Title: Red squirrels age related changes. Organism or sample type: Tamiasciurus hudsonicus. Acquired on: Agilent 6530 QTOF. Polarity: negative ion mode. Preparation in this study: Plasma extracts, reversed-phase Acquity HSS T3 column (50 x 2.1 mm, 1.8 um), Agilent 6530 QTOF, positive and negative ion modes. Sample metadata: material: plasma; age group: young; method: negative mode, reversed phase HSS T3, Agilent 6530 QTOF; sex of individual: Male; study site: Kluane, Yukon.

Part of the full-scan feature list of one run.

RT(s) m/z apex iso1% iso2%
1324 279.164 2.1e3 17 -
1324 136.892 2.0e3 - -
1324 558.243 1.4e3 - -
1325 552.328 3.6e3 37 -
1325 407.285 2.1e3 27 -
1325 205.840 1.1e3 - -
1325 115.920 1.1e3 - -
1325 953.539 1.1e3 - -
1325 956.976 1.1e3 - -
1325 929.542 1.1e3 50 -
1325 389.164 1.0e3 - -
1326 134.893 3.9e3 - -
1326 335.221 3.7e3 - -
1326 192.928 1.9e3 - -
1326 98.940 1.8e3 - -
1326 357.263 1.4e3 - -
1326 435.309 1.5e3 33 -
1326 333.223 1.4e3 - -
1326 351.252 1.3e3 - -
1327 349.239 3.4e3 - -
1327 694.286 3.1e3 - -
1327 832.571 3.0e3 43 -
1327 269.212 2.4e3 - -
1327 768.291 2.1e3 - -
1327 690.275 2.0e3 - -
1327 365.231 1.9e3 - -
1327 816.576 1.6e3 54 -
1327 840.512 1.5e3 48 -
1327 762.274 1.4e3 - -
1327 161.045 1.2e3 - -
1327 426.172 1.2e3 - -
1327 227.201 2.6e3 - -
1327 621.365 2.4e3 - -
1327 486.344 2.0e3 - -
1327 466.295 1.9e3 - -
1327 712.260 1.6e3 - -
1327 868.573 1.2e3 - -
1328 401.290 4.4e3 25 -
1328 213.186 1.5e3 - -
1328 403.141 5.1e3 22 -
1328 401.144 5.1e3 - -
1328 447.191 2.3e3 - -
1328 701.451 2.2e3 - -
1328 387.205 1.1e3 - -
1329 386.197 5.2e3 - -
1329 382.183 2.8e3 - -
1329 621.506 1.7e3 - -
1329 842.592 4.2e3 54 15
1329 335.232 4.2e3 21 42
1329 591.342 2.4e3 - -
1330 528.309 3.4e3 26 -
1330 479.298 2.5e3 - -
1330 602.304 1.8e3 - -
1330 279.233 1.7e3 - -
1330 410.140 4.9e3 31 -
1330 953.563 3.4e3 45 -
1330 576.203 2.5e3 31 -
1331 977.565 2.9e3 - -
1331 674.277 1.6e3 - -
1331 568.269 4.8e3 - -
1331 794.592 4.3e3 49 18
1331 592.271 1.3e3 - -
1331 490.296 1.3e3 - -
1332 480.311 5.4e3 29 -
1332 626.277 4.7e3 44 15
1332 225.186 1.4e3 - -
1332 333.220 4.0e3 26 -
1332 598.291 3.0e3 - -
1332 351.253 2.4e3 - -
1332 451.307 2.3e3 - -
1332 614.336 1.9e3 33 -
1332 947.609 1.6e3 - -
1332 455.263 1.4e3 - -
1332 738.272 1.0e3 - -
1333 163.897 3.0e3 - -
1333 397.294 2.1e3 - -
1333 145.926 2.0e3 - -
1333 844.574 1.1e3 66 48
1333 868.576 1.1e3 - -
1333 375.255 4.7e3 25 -
1333 700.305 2.6e3 37 -
1333 624.285 1.7e3 33 -
1333 690.277 1.4e3 32 48
1333 319.161 1.4e3 - -
1333 305.248 1.3e3 - -
1333 595.377 1.1e3 - -
1333 331.261 1.1e3 - -
1334 257.212 3.0e3 - -
1334 213.185 2.2e3 - -
1334 323.175 1.8e3 - -
1334 117.929 1.8e3 - -
1334 180.972 1.4e3 - -
1334 382.260 1.4e3 - -
1334 620.317 1.3e3 - -
1334 389.167 1.1e3 - -
1334 487.302 1.4e3 - -
1334 115.955 1.0e3 - -
1335 658.334 3.2e3 36 -
1335 119.908 2.4e3 - -
1335 248.962 2.1e3 - -
1335 118.927 1.1e3 - -
1335 389.160 1.1e3 - -
1335 580.316 5.8e3 38 43
1335 174.955 4.6e3 - -
1335 134.893 3.5e3 18 56
1335 882.586 3.3e3 40 23
1335 908.602 2.2e3 - -
1335 132.941 2.1e3 - -
1335 279.164 1.7e3 - -
1335 648.304 1.5e3 - -
1335 164.926 1.2e3 - -
1335 242.943 1.2e3 - -
1335 115.920 1.1e3 - -
1335 859.574 1.1e3 - -
1336 131.944 5.0e3 - -
1336 381.260 4.8e3 - -
1336 399.232 3.8e3 - -
1336 128.949 2.0e3 - -
1336 421.215 1.7e3 - -
1336 681.386 1.6e3 - -
1336 98.940 1.6e3 - -
1336 929.543 1.2e3 - -
1336 192.929 1.2e3 - -
1336 888.560 1.1e3 - -
1336 953.544 1.1e3 75 -
1336 502.294 3.8e3 - -
1336 599.316 2.3e3 - -
1336 215.032 1.3e3 - -
1337 598.290 6.0e3 - -
1337 676.305 5.9e3 32 -
1337 614.346 5.9e3 39 -
1337 577.376 4.8e3 - -
1337 173.926 3.8e3 - -
1337 600.296 3.1e3 38 -
1337 670.290 3.0e3 - -
1337 744.291 2.2e3 - -
1337 666.277 2.1e3 - -
1337 880.566 1.5e3 - -
1337 159.947 1.4e3 - -
1337 738.279 1.4e3 - -
1337 340.256 1.0e3 - -
1337 409.276 4.6e3 34 -
1337 487.297 1.9e3 - -
1337 688.266 1.8e3 - -
1337 461.326 1.4e3 40 -
1337 414.194 1.4e3 - -
1337 817.511 1.2e3 - -
1337 792.575 1.2e3 - -
1337 376.154 1.1e3 - -
1338 714.508 1.7e3 58 24
1338 542.544 2.5e3 - -
1339 526.295 5.1e3 - -
1339 255.230 1.5e3 - -
1339 271.227 3.2e3 - -
1339 449.130 2.0e3 - -
1339 448.137 1.2e3 - -
1340 703.333 4.8e3 41 22
1340 621.392 3.9e3 52 -
1340 683.344 1.5e3 - -
1340 345.208 1.4e3 - -
1340 820.550 4.9e3 48 -
1340 327.254 3.9e3 28 -
1340 428.131 3.3e3 - -
1340 520.267 2.0e3 34 -
1340 569.355 1.5e3 - -
1340 429.140 1.4e3 - -
1340 816.512 1.4e3 - -
1340 395.193 1.2e3 - -
1340 822.573 1.1e3 - -
1341 844.550 5.1e3 51 19
1341 973.627 4.6e3 50 26
1341 413.270 4.3e3 34 -
1341 472.158 2.1e3 41 -
1341 389.271 2.0e3 - -
1341 295.230 1.0e3 - -
1341 997.625 3.5e3 62 -
1341 423.309 1.9e3 40 -
1341 546.286 1.5e3 - -
1341 888.552 1.3e3 - -
1341 486.135 1.3e3 - -
1342 676.303 5.7e3 34 -
1342 365.269 3.7e3 - -
1342 599.310 2.3e3 - -
1342 800.511 1.8e3 53 -
1342 313.272 1.6e3 - -
1342 738.275 1.4e3 - -
1342 431.285 4.2e3 - -
1342 251.201 4.0e3 - -
1342 460.286 2.6e3 - -
1342 662.276 2.2e3 65 -
1342 648.308 2.1e3 - -
1342 353.207 1.6e3 - -
1342 650.304 1.5e3 - -
1342 720.314 1.4e3 - -
1342 850.532 1.3e3 44 -
1343 578.346 3.8e3 33 -
1343 134.891 3.0e3 - -
1343 744.294 1.7e3 47 -
1343 215.033 1.3e3 - -
1343 666.280 1.3e3 47 48
1343 375.256 1.3e3 31 -
1343 433.294 1.1e3 - -
1343 110.977 1.1e3 - -
1343 381.260 6.1e3 26 49
1343 682.332 3.6e3 - -
1343 174.955 3.1e3 - -
1343 119.908 2.2e3 - -
1343 409.303 1.8e3 32 -
1343 136.891 1.7e3 - -
1343 102.935 1.5e3 - -
1343 180.972 1.3e3 - -
1343 470.260 1.2e3 - -
1343 433.289 1.1e3 - -
1343 159.947 1.1e3 - -
1343 700.296 1.0e3 - -
1344 373.169 3.3e3 - -
1344 101.935 3.0e3 - -
1344 163.898 2.7e3 - -
1344 341.269 2.6e3 - -
1344 241.217 1.7e3 - -
1344 407.280 1.4e3 - -
1344 953.540 1.3e3 41 -
1344 442.278 1.2e3 - -
1344 451.307 4.8e3 - -
1344 129.936 3.9e3 - -
1344 770.307 2.1e3 - -
1344 692.289 1.8e3 - -
1345 638.277 6.0e3 43 -
1345 826.527 4.0e3 52 22
1345 173.927 3.9e3 - -
1345 473.363 3.9e3 46 -
1345 373.166 3.0e3 - -
1345 842.524 1.0e3 71 -
1345 568.561 2.1e3 - -
1345 465.310 1.4e3 - -
1345 697.300 1.0e3 - -
1346 281.249 1.6e3 - -
1346 764.523 1.5e3 47 28
1346 239.201 1.7e3 - -
1346 491.357 1.3e3 - -
1347 557.444 5.0e3 - -
1347 399.275 3.0e3 - -
1347 421.201 2.4e3 29 -
1347 425.327 6.0e3 31 -
1347 957.593 2.4e3 48 -
1347 385.240 1.9e3 - -
1347 395.189 1.9e3 - -
1347 547.421 1.9e3 - -
1347 714.277 1.8e3 - -
1347 578.220 1.8e3 - -
1348 696.302 3.1e3 - -
1348 307.185 2.3e3 - -
1348 647.508 1.5e3 - -
1348 231.931 1.4e3 - -
1348 469.268 1.1e3 - -
1348 716.277 1.0e3 - -
1348 702.320 6.0e3 40 -
1348 624.307 5.6e3 35 -
1348 770.308 2.4e3 29 -
1348 692.293 2.1e3 43 53
1348 792.572 1.7e3 - -
1348 764.287 1.6e3 - -
1348 987.641 1.3e3 - -
1348 822.563 1.2e3 - -
1348 736.259 1.1e3 - -
1348 319.160 1.1e3 - -
1348 536.254 1.1e3 - -
1348 832.518 1.0e3 73 -
1348 720.283 1.0e3 - -
1349 339.216 2.5e3 - -
1349 530.302 2.1e3 - -
1349 487.315 1.0e3 - -
1349 303.232 1.7e3 - -
1349 401.158 1.5e3 37 -
1349 215.033 1.4e3 - -
1349 816.532 1.4e3 69 -
1350 375.133 5.6e3 - -
1350 273.208 5.6e3 18 -
1350 327.127 5.6e3 - -
1350 582.359 5.0e3 - -
1350 346.102 3.7e3 - -
1350 748.550 3.5e3 38 -
1350 363.176 3.0e3 - -
1350 414.137 2.8e3 35 -
1350 538.334 2.7e3 - -
1350 365.106 2.6e3 - -
1350 285.162 2.5e3 - -
1350 357.145 2.5e3 - -
1350 337.152 2.2e3 - -
1350 328.135 2.2e3 - -
1350 514.308 1.9e3 - -
1350 367.100 1.9e3 - -
1350 431.171 1.8e3 - -
1350 377.133 1.8e3 - -
1350 457.289 1.6e3 - -
1350 348.098 1.6e3 - -
1350 608.326 1.5e3 - -
1350 180.973 1.3e3 - -
1350 354.146 1.2e3 - -
1350 565.335 1.1e3 - -
1350 356.131 5.4e3 - -
1350 573.493 5.2e3 43 15
1350 559.476 4.1e3 50 17
1350 134.893 2.8e3 - -
1350 477.392 2.7e3 - -
1350 606.335 2.4e3 - -
1350 593.277 1.9e3 - -
1350 596.339 1.7e3 - -
1350 117.929 1.6e3 - -
1350 539.340 1.6e3 - -
1350 355.073 1.2e3 - -
1350 597.337 1.1e3 - -
1350 287.159 9.9e2 - -
1351 736.550 3.9e3 53 -
1351 581.479 3.5e3 - -
1351 528.309 2.0e3 47 -
1351 612.306 5.6e3 - -
1351 640.294 4.3e3 47 -
1351 494.324 3.9e3 36 -
1351 363.250 2.8e3 22 -
1351 614.311 2.0e3 41 -
1351 353.202 1.9e3 - -
1351 627.283 1.9e3 39 -
1351 850.617 1.7e3 - -
1351 924.631 1.4e3 - -
1351 682.292 1.1e3 - -
1351 820.517 1.0e3 58 -
1352 690.323 5.4e3 43 -
1352 494.328 4.1e3 34 -
1352 975.643 2.1e3 59 -
1352 758.312 1.9e3 - -
1352 534.282 1.1e3 - -
1352 242.944 1.0e3 - -
1352 499.284 4.3e3 33 -
1352 369.240 4.1e3 29 -
1352 312.172 2.4e3 - -
1352 680.294 2.0e3 - -
1352 119.908 1.9e3 - -
1352 134.864 1.6e3 - -
1352 888.561 1.4e3 - -
1352 487.310 1.1e3 - -
1353 337.157 2.7e3 - -
1353 163.898 2.0e3 - -
1353 146.924 1.9e3 - -
1353 128.950 1.9e3 - -
1353 192.928 1.5e3 - -
1353 283.191 1.2e3 - -
1353 516.322 5.3e3 - -
1353 174.955 3.1e3 - -
1353 248.959 2.2e3 - -
1353 595.358 2.2e3 - -
1353 449.324 2.1e3 38 -
1353 518.320 1.8e3 - -
1353 459.311 1.8e3 - -
1353 136.892 1.7e3 - -
1353 102.933 1.5e3 - -
1353 409.296 1.3e3 - -
1353 102.955 1.2e3 - -
1353 455.255 1.0e3 - -
1354 438.300 5.1e3 - -
1354 383.257 3.9e3 29 -
1354 645.555 2.9e3 40 -
1354 650.325 2.7e3 - -
1354 728.339 2.5e3 47 -
1354 664.295 1.7e3 - -
1354 929.539 1.3e3 67 -
1354 328.259 1.0e3 - -
1354 938.645 1.0e3 - -
1354 824.583 5.7e3 55 -
1354 131.944 4.6e3 - -
1354 721.369 1.1e3 - -
1354 113.989 9.9e2 - -
1355 313.194 5.2e3 18 30
1355 863.559 4.7e3 39 17
1355 335.177 4.5e3 - -
1355 413.194 3.9e3 - -
1355 657.370 3.7e3 - -
1355 415.121 3.1e3 - -
1355 396.117 3.0e3 - -
1355 427.146 2.5e3 - -
1355 481.182 2.2e3 - -
1355 417.119 2.1e3 - -
1355 914.610 2.0e3 - -
1355 645.409 1.6e3 - -
1355 953.540 1.4e3 66 -
1355 265.217 1.4e3 - -
1355 452.174 1.2e3 - -
1355 697.371 1.1e3 - -
1355 440.145 1.1e3 - -
1355 475.168 1.1e3 - -
1355 406.146 4.8e3 - -
1355 464.152 3.2e3 39 -
1355 868.567 2.9e3 53 -
1355 659.370 1.9e3 - -
1355 889.579 1.9e3 55 52
1355 278.369 1.4e3 - -
1355 550.350 1.4e3 - -
1355 858.536 1.3e3 63 56
1355 457.281 1.2e3 - -
1355 698.622 1.1e3 - -
